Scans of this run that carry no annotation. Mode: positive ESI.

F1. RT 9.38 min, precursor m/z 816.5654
86.0960 (rel. 4)
124.9980 (rel. 3)
146.9811 (rel. 10)
184.0723 (rel. 100)
185.0754 (rel. 9)
186.0773 (rel. 2)
637.4752 (rel. 7)
638.4783 (rel. 3)
673.5072 (rel. 2)
757.5042 (rel. 2)
761.4708 (rel. 9)
762.4708 (rel. 3)
771.4965 (rel. 2)
813.6033 (rel. 3)
814.5427 (rel. 3)
816.5625 (rel. 12)

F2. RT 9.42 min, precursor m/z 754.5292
86.0961 (rel. 3)
146.9808 (rel. 21)
184.0723 (rel. 100)
185.0752 (rel. 3)
549.4827 (rel. 4)
551.4975 (rel. 5)
571.4659 (rel. 6)
572.4675 (rel. 2)
573.4797 (rel. 6)
574.4837 (rel. 2)
695.4556 (rel. 6)
696.4565 (rel. 2)
697.4717 (rel. 8)
698.4750 (rel. 2)
754.5284 (rel. 10)

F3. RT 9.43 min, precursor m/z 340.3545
88.0766 (rel. 11)
338.3299 (rel. 7)
340.3550 (rel. 100)

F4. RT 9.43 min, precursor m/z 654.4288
255.2297 (rel. 11)
283.2608 (rel. 10)
284.2634 (rel. 3)
311.2909 (rel. 12)
398.3621 (rel. 3)
654.4301 (rel. 100)

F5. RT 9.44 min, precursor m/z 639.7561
283.2607 (rel. 8)
311.2918 (rel. 5)
447.2875 (rel. 4)
639.7562 (rel. 100)

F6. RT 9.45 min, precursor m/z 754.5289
86.0965 (rel. 3)
146.9806 (rel. 19)
184.0720 (rel. 100)
185.0753 (rel. 3)
549.4828 (rel. 3)
551.4970 (rel. 4)
571.4633 (rel. 5)
573.4786 (rel. 5)
695.4555 (rel. 5)
696.4621 (rel. 2)
697.4708 (rel. 7)
698.4770 (rel. 2)
754.5286 (rel. 7)

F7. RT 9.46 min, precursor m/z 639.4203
283.2581 (rel. 6)
311.2885 (rel. 6)
639.4193 (rel. 100)

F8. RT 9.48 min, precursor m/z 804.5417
86.0959 (rel. 7)
124.9995 (rel. 2)
146.9808 (rel. 43)
164.9919 (rel. 3)
184.0720 (rel. 100)
185.0743 (rel. 5)
313.2701 (rel. 3)
599.4987 (rel. 10)
600.5024 (rel. 4)
601.5127 (rel. 3)
603.5269 (rel. 4)
621.4794 (rel. 32)
622.4823 (rel. 15)
623.4908 (rel. 7)
624.5009 (rel. 3)
625.5098 (rel. 7)
745.4714 (rel. 25)
746.4742 (rel. 13)
747.4812 (rel. 8)
748.4864 (rel. 3)
749.5021 (rel. 11)
750.5031 (rel. 3)
780.5452 (rel. 3)
782.5593 (rel. 2)
804.5439 (rel. 35)

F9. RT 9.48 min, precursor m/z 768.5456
95.0841 (rel. 5)
121.0993 (rel. 4)
146.9813 (rel. 36)
184.0725 (rel. 97)
185.0768 (rel. 7)
203.1779 (rel. 6)
269.2277 (rel. 4)
330.2760 (rel. 5)
341.3016 (rel. 31)
342.3057 (rel. 8)
563.5300 (rel. 4)
573.4769 (rel. 4)
597.4830 (rel. 6)
599.4940 (rel. 5)
625.5160 (rel. 4)
627.5297 (rel. 100)
628.5306 (rel. 46)
629.5380 (rel. 11)
697.4691 (rel. 6)
707.4896 (rel. 8)
708.4917 (rel. 4)
709.5126 (rel. 18)
710.5052 (rel. 5)
721.4722 (rel. 5)
723.4845 (rel. 4)
754.5317 (rel. 5)
756.5419 (rel. 7)
766.5582 (rel. 8)

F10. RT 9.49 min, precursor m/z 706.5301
124.9986 (rel. 2)
184.0717 (rel. 100)
185.0748 (rel. 7)
702.7907 (rel. 6)
703.1244 (rel. 14)
703.4600 (rel. 14)
703.7926 (rel. 8)
704.1306 (rel. 2)
706.5248 (rel. 5)

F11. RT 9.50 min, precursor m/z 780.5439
86.0957 (rel. 12)
146.9809 (rel. 100)
164.9913 (rel. 7)
184.0719 (rel. 77)
185.0751 (rel. 4)
239.2350 (rel. 3)
441.2340 (rel. 2)
465.2343 (rel. 3)
575.4977 (rel. 20)
576.5014 (rel. 8)
577.5125 (rel. 16)
578.5143 (rel. 6)
597.4792 (rel. 39)
598.4821 (rel. 17)
599.4951 (rel. 25)
600.4995 (rel. 8)
721.4712 (rel. 38)
722.4745 (rel. 18)
723.4849 (rel. 27)
724.4874 (rel. 10)
780.5436 (rel. 62)

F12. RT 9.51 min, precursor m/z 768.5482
86.0961 (rel. 6)
146.9805 (rel. 32)
184.0719 (rel. 83)
185.0751 (rel. 7)
203.1769 (rel. 8)
267.2666 (rel. 5)
330.2766 (rel. 7)
341.3025 (rel. 31)
342.3052 (rel. 9)
361.2688 (rel. 5)
563.5312 (rel. 5)
597.4810 (rel. 5)
625.5144 (rel. 5)
627.5261 (rel. 100)
628.5311 (rel. 45)
629.5339 (rel. 11)
697.4733 (rel. 5)
707.4877 (rel. 6)
709.5106 (rel. 12)
710.5057 (rel. 5)
721.4700 (rel. 6)
722.4781 (rel. 4)
754.5223 (rel. 4)
755.5261 (rel. 4)
756.5399 (rel. 7)
757.5488 (rel. 4)
766.5041 (rel. 5)
766.5640 (rel. 8)

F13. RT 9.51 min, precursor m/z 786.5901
86.0959 (rel. 3)
146.9806 (rel. 17)
184.0721 (rel. 100)
185.0751 (rel. 7)
577.5122 (rel. 3)
578.5151 (rel. 5)
599.4949 (rel. 4)
600.4979 (rel. 7)
601.5030 (rel. 2)
723.4873 (rel. 3)
724.4888 (rel. 9)
725.4922 (rel. 3)
782.5558 (rel. 3)
783.5610 (rel. 18)
784.5693 (rel. 9)
786.5888 (rel. 3)

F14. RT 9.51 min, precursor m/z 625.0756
475.9876 (rel. 2)
477.9832 (rel. 3)
540.0007 (rel. 10)
558.0101 (rel. 4)
622.0225 (rel. 100)
623.0249 (rel. 18)
625.0778 (rel. 4)

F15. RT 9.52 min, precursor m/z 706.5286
184.0717 (rel. 100)
185.0745 (rel. 8)
702.7930 (rel. 6)
703.1255 (rel. 21)
703.4599 (rel. 17)
703.7913 (rel. 6)
704.1257 (rel. 3)
704.4655 (rel. 3)
706.5294 (rel. 8)

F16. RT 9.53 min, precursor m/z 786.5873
86.0959 (rel. 3)
146.9807 (rel. 18)
184.0721 (rel. 100)
185.0748 (rel. 8)
577.5126 (rel. 3)
578.5165 (rel. 5)
599.4941 (rel. 4)
600.4987 (rel. 7)
601.5023 (rel. 2)
723.4829 (rel. 3)
724.4887 (rel. 9)
725.4940 (rel. 3)
782.5580 (rel. 3)
783.5627 (rel. 17)
784.5698 (rel. 8)
786.5821 (rel. 4)

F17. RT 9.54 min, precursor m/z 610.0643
184.0730 (rel. 7)
282.2730 (rel. 6)
283.2580 (rel. 4)
608.4500 (rel. 4)
610.0672 (rel. 100)

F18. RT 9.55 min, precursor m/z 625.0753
393.9666 (rel. 2)
455.9821 (rel. 2)
475.9887 (rel. 2)
477.9843 (rel. 4)
540.0009 (rel. 11)
558.0088 (rel. 4)
622.0225 (rel. 100)
623.0239 (rel. 19)
625.0789 (rel. 3)

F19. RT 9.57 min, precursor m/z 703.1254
124.9987 (rel. 2)
184.0712 (rel. 100)
185.0741 (rel. 7)
700.5796 (rel. 2)
701.4922 (rel. 5)
703.1296 (rel. 19)

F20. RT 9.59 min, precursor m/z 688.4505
184.0724 (rel. 41)
250.2439 (rel. 3)
505.3323 (rel. 4)
685.4614 (rel. 5)
686.4596 (rel. 7)
688.4504 (rel. 100)

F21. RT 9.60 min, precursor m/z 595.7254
252.8753 (rel. 6)
595.7238 (rel. 100)

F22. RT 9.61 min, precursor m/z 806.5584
86.0959 (rel. 9)
146.9803 (rel. 66)
164.9915 (rel. 4)
184.0716 (rel. 100)
185.0741 (rel. 4)
599.4971 (rel. 3)
601.5104 (rel. 11)
602.5103 (rel. 4)
603.5237 (rel. 7)
604.5333 (rel. 3)
621.4791 (rel. 14)
622.4814 (rel. 6)
623.4939 (rel. 21)
624.4983 (rel. 9)
625.5095 (rel. 14)
626.5094 (rel. 5)
627.5246 (rel. 4)
745.4699 (rel. 11)
746.4770 (rel. 6)
747.4825 (rel. 22)
748.4855 (rel. 12)
749.4993 (rel. 15)
750.5012 (rel. 6)
751.5132 (rel. 6)
804.5421 (rel. 14)
806.5569 (rel. 37)

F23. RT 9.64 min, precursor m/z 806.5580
86.0959 (rel. 12)
146.9805 (rel. 80)
164.9911 (rel. 5)
184.0717 (rel. 100)
185.0746 (rel. 5)
467.2485 (rel. 3)
599.4964 (rel. 4)
601.5122 (rel. 10)
602.5124 (rel. 5)
603.5240 (rel. 8)
604.5302 (rel. 3)
605.5421 (rel. 2)
621.4786 (rel. 14)
622.4808 (rel. 6)
623.4935 (rel. 29)
624.4970 (rel. 13)
625.5082 (rel. 14)
626.5132 (rel. 6)
627.5254 (rel. 5)
745.4677 (rel. 11)
746.4752 (rel. 4)
747.4854 (rel. 28)
748.4888 (rel. 12)
749.5011 (rel. 16)
750.5045 (rel. 6)
751.5155 (rel. 5)
804.5422 (rel. 13)
806.5571 (rel. 44)

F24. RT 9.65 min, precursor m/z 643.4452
333.2020 (rel. 18)
389.2190 (rel. 11)
505.3372 (rel. 10)
641.3949 (rel. 9)
641.4335 (rel. 8)
643.4449 (rel. 100)

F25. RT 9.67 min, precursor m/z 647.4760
313.2678 (rel. 3)
333.1968 (rel. 2)
335.2126 (rel. 5)
336.2197 (rel. 2)
391.2391 (rel. 4)
537.3755 (rel. 2)
644.0884 (rel. 38)
644.4221 (rel. 55)
644.7568 (rel. 31)
645.0900 (rel. 16)
645.4365 (rel. 9)
647.4769 (rel. 100)

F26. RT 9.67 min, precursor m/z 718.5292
109.1006 (rel. 4)
184.0711 (rel. 63)
185.0748 (rel. 4)
239.2312 (rel. 7)
252.2632 (rel. 4)
265.2540 (rel. 5)
308.2867 (rel. 8)
313.2711 (rel. 5)
577.5107 (rel. 100)
578.4619 (rel. 6)
578.5142 (rel. 46)
579.5224 (rel. 10)
647.4778 (rel. 9)
648.4854 (rel. 4)
715.4548 (rel. 4)
715.5033 (rel. 7)
716.4890 (rel. 6)

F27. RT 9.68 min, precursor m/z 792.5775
86.0954 (rel. 4)
120.9655 (rel. 4)
146.9799 (rel. 18)
164.0069 (rel. 14)
184.0712 (rel. 100)
185.0746 (rel. 11)
186.0765 (rel. 3)
341.3000 (rel. 3)
597.4763 (rel. 4)
605.5392 (rel. 8)
606.5410 (rel. 3)
613.4691 (rel. 7)
627.5284 (rel. 3)
649.5058 (rel. 17)
650.5090 (rel. 8)
653.5410 (rel. 7)
654.5486 (rel. 4)
721.4708 (rel. 4)
730.4755 (rel. 5)
737.4655 (rel. 8)
747.4832 (rel. 13)
780.5461 (rel. 7)
781.5417 (rel. 4)
782.5540 (rel. 4)
789.5455 (rel. 5)
789.6134 (rel. 4)
790.5235 (rel. 16)
792.5746 (rel. 4)

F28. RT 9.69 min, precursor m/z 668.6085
283.2590 (rel. 100)
284.2625 (rel. 22)
311.2904 (rel. 96)
312.2937 (rel. 24)
313.2970 (rel. 3)
333.1974 (rel. 3)
668.6083 (rel. 43)

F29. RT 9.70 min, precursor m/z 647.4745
335.2163 (rel. 7)
391.2340 (rel. 3)
644.0876 (rel. 39)
644.4230 (rel. 72)
644.7574 (rel. 36)
645.0879 (rel. 17)
645.3162 (rel. 2)
645.4499 (rel. 6)
645.7656 (rel. 2)
647.4744 (rel. 100)

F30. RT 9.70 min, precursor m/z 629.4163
297.2791 (rel. 5)
626.4449 (rel. 5)
627.8961 (rel. 12)
629.4102 (rel. 100)

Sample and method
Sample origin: Mus musculus
Mass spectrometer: impact
Preparation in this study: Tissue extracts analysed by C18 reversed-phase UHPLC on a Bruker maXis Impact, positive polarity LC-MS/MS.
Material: uterus
Method: C18 RP-UHPLC positive maXis Impact
Treatment: Trichomonas colonization
Accession: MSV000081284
